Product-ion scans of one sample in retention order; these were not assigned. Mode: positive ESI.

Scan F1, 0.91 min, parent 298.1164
91.0246 3
94.0135 2
103.0125 3
105.0433 7
109.0382 24
118.0407 3
119.0609 4
121.0398 8
131.0618 3
133.0410 46
134.0435 4
135.0566 21
136.0379 72
137.0362 100
138.0400 9
145.0777 3
147.0564 4
149.0385 3
149.0608 13
150.0692 15
151.0534 5
159.0964 3
160.0557 4
161.0379 15
161.0747 7
162.0706 19
164.0836 5
179.0504 18
187.0907 3
189.0731 3
206.1003 13
216.0875 2
234.0968 3
252.1088 45
253.1116 4
298.1177 6

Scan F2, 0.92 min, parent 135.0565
65.0059 4
77.0081 50
78.0145 4
79.0240 25
89.0104 5
90.0184 5
91.0257 100
91.9975 7
92.0325 14
93.0049 2
94.0120 6
95.0201 19
102.0190 3
103.0267 67
104.0323 4
105.0175 29
105.0426 26
108.0304 8
115.0282 4
119.0238 16
120.0310 20
121.0386 2
133.0401 2
135.0556 12

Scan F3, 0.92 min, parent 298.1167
91.0249 2
103.0123 4
105.0423 6
109.0379 16
119.0596 3
120.0579 2
121.0392 8
131.0607 2
133.0409 39
133.0762 2
134.0434 4
135.0561 19
136.0381 58
137.0361 100
138.0393 5
143.0635 2
145.0785 4
147.0570 3
149.0619 12
150.0686 12
151.0526 4
159.0584 3
159.0964 4
161.0386 13
161.0747 8
162.0708 15
164.0789 4
173.0768 3
179.0499 18
187.0915 2
206.1003 14
216.0854 4
234.0972 3
252.1083 48
253.1122 5
298.1172 5

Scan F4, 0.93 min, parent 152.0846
77.0083 27
78.0139 3
79.0238 35
91.0253 36
91.9981 2
92.0319 13
94.0142 2
95.0211 14
102.0188 3
103.0267 100
104.0320 5
105.0175 22
105.0426 100
106.0457 7
107.0232 3
108.0307 6
109.0392 2
118.0158 2
118.0387 3
119.0235 13
119.0480 3
120.0318 45
121.0379 9
133.0406 4
134.0471 2
135.0564 89
136.0598 9

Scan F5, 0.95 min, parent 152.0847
77.0080 26
79.0240 38
80.0279 2
91.0257 30
91.9963 2
92.0333 9
94.0132 2
95.0203 16
102.0188 5
103.0269 83
104.0320 6
105.0177 17
105.0427 100
106.0457 5
108.0296 4
119.0239 10
120.0315 38
121.0383 5
133.0405 3
134.0482 2
135.0565 79
136.0600 9

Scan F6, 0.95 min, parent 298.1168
94.0130 3
103.0117 3
103.0268 3
105.0427 8
109.0379 17
119.0594 4
121.0390 6
123.0554 3
131.0580 3
133.0408 43
134.0437 3
135.0562 19
136.0379 70
137.0361 100
138.0396 8
145.0780 4
147.0557 3
149.0375 4
149.0612 11
150.0685 14
151.0528 6
159.0952 3
160.0547 3
161.0384 17
161.0741 8
162.0706 15
164.0754 6
165.0704 2
179.0506 20
187.0897 5
206.0998 13
216.0865 3
234.0965 3
252.1081 50
253.1122 5
298.1169 6

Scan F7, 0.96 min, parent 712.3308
412.2133 1
430.2272 25
431.2291 5
432.2430 27
433.2490 7
446.2240 3
448.2395 37
449.2415 11
450.2471 2
562.2745 5
563.2726 2
564.2882 7
565.2950 1
580.2839 5
581.2881 3
694.3197 32
695.3249 14
696.3321 5
710.3512 60
712.3309 100

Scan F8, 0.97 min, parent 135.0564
65.0064 3
77.0080 47
78.0134 7
79.0239 20
91.0252 100
91.9970 6
92.0316 16
94.0124 4
95.0212 22
102.0172 4
103.0268 60
104.0320 7
105.0177 32
105.0426 35
108.0302 6
119.0230 17
120.0311 19
121.0348 2
135.0568 14

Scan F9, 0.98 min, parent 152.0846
77.0078 33
79.0237 38
91.0254 34
91.9973 2
92.0323 11
94.0120 2
95.0210 15
102.0190 3
103.0270 88
104.0315 9
105.0176 22
105.0428 100
106.0457 5
108.0306 4
115.0284 2
119.0232 9
120.0313 40
121.0368 4
133.0402 3
134.0483 2
135.0564 88
136.0604 8

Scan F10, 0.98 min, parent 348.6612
72.9968 39
84.0514 10
84.9990 7
97.0001 8
115.0132 25
116.0448 29
127.0145 6
128.0459 7
133.0246 20
135.0566 26
144.0570 10
156.0801 16
159.0933 9
169.0300 8
172.0773 20
186.0702 5
189.0695 6
212.0927 7
230.1005 9
258.1317 6
259.1294 18
260.1158 12
261.1462 11
268.1183 9
270.1343 6
274.1310 9
286.1318 50
287.1338 10
287.1627 8
288.1470 77
289.1539 15
299.1629 35
301.1803 8
317.1760 100
318.1785 23
339.1992 10

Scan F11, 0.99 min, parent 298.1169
91.0265 3
105.0434 7
109.0380 10
119.0597 4
120.0552 3
121.0378 5
131.0604 4
133.0402 19
134.0388 3
135.0568 16
136.0381 100
137.0362 51
138.0397 4
143.0640 3
145.0786 6
147.0898 2
149.0609 4
150.0694 8
151.0532 4
159.0592 2
159.0953 5
161.0375 6
161.0752 6
162.0699 8
164.0733 3
173.0770 3
175.0907 3
179.0505 8
187.0899 6
189.0723 4
191.0871 3
205.1040 3
206.1007 4
233.1011 4
252.1076 26
298.1159 3

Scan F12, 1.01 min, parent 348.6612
72.9974 62
84.0499 8
84.9986 8
96.9998 9
115.0129 30
116.0442 29
128.0465 10
133.0255 21
135.0569 28
144.0565 16
156.0794 25
159.0912 6
169.0286 11
172.0761 26
173.0809 7
211.0425 6
230.1031 9
232.1214 6
258.1363 7
259.1307 24
260.1152 8
261.1458 9
262.1306 10
268.1207 17
270.1376 8
274.1295 6
286.1316 64
287.1376 9
288.1476 86
289.1505 18
299.1645 41
300.1679 10
301.1771 10
317.1753 100
318.1772 22
339.1979 15

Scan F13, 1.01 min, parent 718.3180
457.2410 1
696.3344 1
718.3176 100

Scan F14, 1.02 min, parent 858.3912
432.2438 33
433.2469 8
434.2516 1
564.2908 11
565.2955 3
566.2986 1
696.3326 3
697.3388 1
718.3102 1
734.2911 1
858.3917 100

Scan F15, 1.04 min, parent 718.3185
457.2422 1
696.3344 1
718.3181 100

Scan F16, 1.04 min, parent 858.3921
145.0270 1
416.2524 1
430.2213 1
432.2441 34
433.2470 8
434.2479 1
564.2896 12
565.2960 4
566.2921 1
696.3334 4
697.3355 1
734.2812 1
858.3914 100

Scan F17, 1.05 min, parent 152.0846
77.0078 32
78.0137 3
79.0238 45
80.0270 2
91.0256 43
91.9970 2
92.0323 9
94.0127 3
95.0209 18
102.0187 3
103.0270 98
104.0315 8
105.0178 23
105.0427 100
106.0460 6
108.0300 4
109.0384 2
119.0240 12
120.0314 42
121.0359 4
135.0565 82
136.0601 6

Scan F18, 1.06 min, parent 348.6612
72.9972 43
84.0511 5
84.9987 7
97.0003 11
115.0126 28
116.0445 29
127.0153 6
133.0254 12
135.0572 14
142.0639 7
144.0585 9
156.0798 19
159.0919 6
169.0283 7
172.0761 28
185.1081 6
230.1034 6
259.1291 13
260.1209 8
261.1466 5
262.1285 7
268.1209 10
270.1370 7
274.1297 6
286.1317 40
287.1342 5
287.1638 5
288.1479 70
289.1519 14
299.1643 31
300.1657 8
301.1779 5
315.1952 5
317.1770 100
318.1782 17
339.1973 13

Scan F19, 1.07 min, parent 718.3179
457.2396 1
697.3401 1
718.3183 100

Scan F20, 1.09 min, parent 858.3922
414.2328 1
416.2494 1
430.2301 1
432.2436 29
433.2489 7
434.2493 1
564.2891 13
565.2976 3
566.2944 1
696.3315 4
697.3323 1
734.2805 1
856.3787 1
858.3911 100

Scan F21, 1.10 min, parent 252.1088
77.0074 4
79.0237 5
91.0258 6
94.0125 5
103.0263 4
105.0429 24
109.0383 28
117.0438 6
119.0601 6
121.0392 18
131.0622 5
132.0568 4
133.0406 38
134.0362 35
135.0554 17
137.0356 100
138.0385 8
145.0409 6
147.0574 7
148.0540 7
149.0377 7
149.0611 100
150.0654 14
151.0534 5
159.0950 5
161.0378 14
161.0783 4
162.0695 6
163.0547 4
173.0386 7
173.0618 8
179.0506 11
188.0873 22
191.0510 8
206.0998 39
207.1034 4

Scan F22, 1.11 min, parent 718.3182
367.6371 1
457.2382 1
696.3417 1
718.3177 100

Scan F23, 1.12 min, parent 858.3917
133.0257 1
416.2463 1
432.2440 33
433.2466 10
434.2472 1
564.2906 11
565.2949 3
566.3077 1
696.3310 2
697.3376 1
734.2852 1
856.3772 1
858.3914 100

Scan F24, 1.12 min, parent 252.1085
91.0254 7
93.0423 5
94.0141 6
95.0204 4
105.0425 18
107.0216 6
109.0379 32
117.0425 7
119.0602 7
121.0397 12
123.0552 3
129.0425 4
131.0608 4
132.0584 4
133.0403 46
133.0765 4
134.0363 30
135.0555 19
137.0359 99
138.0372 6
145.0421 5
145.0747 4
147.0479 4
148.0543 12
149.0604 100
150.0656 10
161.0390 9
163.0536 7
173.0379 4
173.0641 8
179.0488 7
188.0874 27
189.0895 4
191.0513 5
206.0999 45
207.1034 6

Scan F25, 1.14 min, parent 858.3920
432.2437 35
433.2467 8
434.2494 1
564.2889 10
565.2936 3
696.3381 3
697.3445 2
734.2816 1
856.3851 1
858.3917 100

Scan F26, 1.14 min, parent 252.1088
79.0260 4
91.0253 5
93.0415 3
94.0121 6
103.0269 4
105.0430 13
109.0383 33
117.0433 6
119.0246 3
119.0604 5
121.0399 15
131.0588 3
132.0582 3
133.0405 35
134.0365 24
135.0569 14
137.0359 82
138.0399 9
145.0424 5
145.0671 3
147.0570 6
148.0529 7
149.0611 100
150.0670 8
151.0529 5
159.0602 4
159.0961 4
161.0383 9
162.0717 5
163.0517 5
173.0630 10
179.0489 8
188.0879 29
191.0540 3
206.1000 26
207.1011 4

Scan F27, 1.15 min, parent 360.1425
69.0013 7
70.0336 8
84.9987 64
86.0664 42
87.0233 6
97.0005 28
99.0176 13
103.0116 7
109.0012 14
115.0121 13
116.0450 11
121.0035 7
123.0197 8
127.0132 44
133.0760 7
135.0624 8
140.0466 16
142.0637 7
144.0574 100
145.0261 39
145.0747 12
162.0540 6
163.0399 15
165.0352 15
170.0588 8
172.0780 14
185.0738 8
200.1091 18
203.0521 7
215.1211 9
227.0823 7
244.1028 6
245.1007 9
259.1266 7
261.0618 7
319.1026 10

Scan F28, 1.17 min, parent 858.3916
145.0274 1
432.2437 35
433.2481 9
434.2493 1
564.2917 11
565.2939 4
696.3320 2
697.3358 1
858.3910 100

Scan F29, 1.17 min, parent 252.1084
91.0243 5
93.0415 4
94.0126 5
105.0428 16
107.0587 3
109.0384 30
115.0275 5
117.0410 7
119.0608 3
121.0389 16
133.0405 36
134.0363 42
135.0397 4
135.0572 10
137.0360 91
138.0385 6
145.0419 4
145.0659 4
147.0538 6
148.0538 7
149.0609 100
150.0636 11
151.0538 5
159.0955 4
161.0381 12
161.0713 4
162.0708 4
163.0564 5
173.0625 7
179.0497 5
188.0872 31
189.0356 5
189.0875 4
191.0497 4
206.0988 33
207.1027 5

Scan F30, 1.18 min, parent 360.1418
70.0327 6
84.9988 28
86.0662 20
96.9995 20
102.0268 6
105.0422 6
109.0009 14
110.0435 7
115.0138 8
116.0444 10
127.0153 22
131.0216 6
131.0459 5
135.0578 6
136.0380 4
137.0402 8
143.0079 8
144.0573 100
145.0269 33
145.0612 14
153.0311 5
161.0835 10
163.0388 10
165.0303 6
165.0733 6
172.0731 7
173.0780 10
177.0648 5
181.0724 5
191.0836 5
200.1098 21
215.1195 5
227.0812 9
244.1076 5
245.0990 7
307.1577 9

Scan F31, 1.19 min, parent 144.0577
77.0079 5
89.0097 6
90.0172 6
91.0252 29
92.0286 2
95.0205 2
102.0186 2
103.0262 4
104.0222 2
105.0181 3
115.0283 72
116.0331 14
117.0340 45
118.0379 7
126.0206 2
127.0293 13
128.0258 11
129.0313 5
142.0420 16
144.0574 100

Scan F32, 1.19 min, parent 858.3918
145.0263 1
416.2474 1
432.2438 34
433.2479 10
434.2473 1
564.2915 11
565.2947 3
696.3369 1
858.3906 100

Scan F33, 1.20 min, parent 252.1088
103.0260 6
105.0432 12
107.0223 4
109.0381 28
115.0284 4
117.0438 10
119.0610 5
121.0395 14
130.0404 5
131.0616 4
133.0408 35
134.0359 24
135.0570 13
137.0358 78
138.0388 5
144.0591 3
145.0653 5
146.0737 3
147.0492 3
148.0540 6
149.0609 100
150.0663 4
151.0515 4
159.0591 5
159.0966 5
160.0540 3
161.0375 12
161.0751 4
162.0696 5
163.0531 3
173.0647 5
179.0513 10
188.0874 23
191.0511 6
206.1001 31
207.1021 4

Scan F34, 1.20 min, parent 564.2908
86.0661 2
116.0444 5
144.0568 4
172.0779 1
201.1012 1
209.0610 1
213.1053 1
221.0241 1
229.1398 10
231.1562 2
237.0596 1
247.0800 2
249.0608 4
249.0975 1
255.0761 2
259.1310 2
261.0954 2
265.0405 2
277.0549 1
279.1094 2
311.0915 1
317.1771 1
319.1009 1
321.1175 2
335.0991 2
357.2157 1
365.0979 1
368.1377 1
414.2332 1
430.2279 2
432.2434 29
433.2447 10
434.2470 2
546.2889 1
562.2747 2
564.2895 100

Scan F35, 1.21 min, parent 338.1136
84.9991 5
96.9985 2
105.0425 3
130.0408 100
131.0449 9
135.0571 3
144.0581 48
145.0611 5
154.0427 2
156.0591 2
172.0553 25
173.0613 4
176.0504 31
177.0530 4
188.0539 4
218.0639 5
256.0825 2
274.0938 2

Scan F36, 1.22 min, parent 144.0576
77.0077 5
89.0098 4
90.0172 5
91.0254 33
92.0285 2
95.0213 2
102.0190 2
103.0269 5
105.0178 3
115.0281 75
116.0335 17
117.0332 52
118.0396 6
126.0214 3
127.0295 15
128.0260 13
129.0312 5
134.0363 2
142.0419 17
144.0573 100

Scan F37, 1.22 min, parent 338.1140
84.9989 4
97.0007 2
130.0405 100
131.0441 9
144.0579 48
145.0605 6
160.0538 2
170.0395 3
172.0547 18
173.0601 3
176.0504 27
177.0562 2
188.0523 5
218.0645 7

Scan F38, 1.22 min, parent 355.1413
84.9981 3
97.0007 2
127.0141 3
130.0404 100
131.0449 9
144.0580 13
145.0264 2
146.0367 8
172.0548 18
173.0589 2
176.0503 65
177.0521 5
188.0522 5
194.0838 3
214.0713 2
218.0648 9
274.0937 3

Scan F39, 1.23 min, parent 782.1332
144.0578 100
145.0616 13
161.0860 19
162.0898 3
622.0278 16
623.0343 2

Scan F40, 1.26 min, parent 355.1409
84.9990 4
116.0454 2
127.0136 2
130.0406 100
131.0444 15
144.0580 15
146.0379 5
172.0551 24
176.0504 82
177.0544 7
188.0495 4
214.0700 2
218.0641 13
274.0936 3

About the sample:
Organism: Cortinarius cacaocolor
Mass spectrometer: impact HD
Study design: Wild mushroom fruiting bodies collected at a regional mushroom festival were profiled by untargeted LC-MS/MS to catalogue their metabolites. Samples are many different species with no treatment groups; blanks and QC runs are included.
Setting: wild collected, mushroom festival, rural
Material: mushroom fruiting body tissue
Extract: methanol
Project: Mount Pisgah Mushrooms 2019 Samples
Tags: Mushrooms, Mount Pisgah
Repository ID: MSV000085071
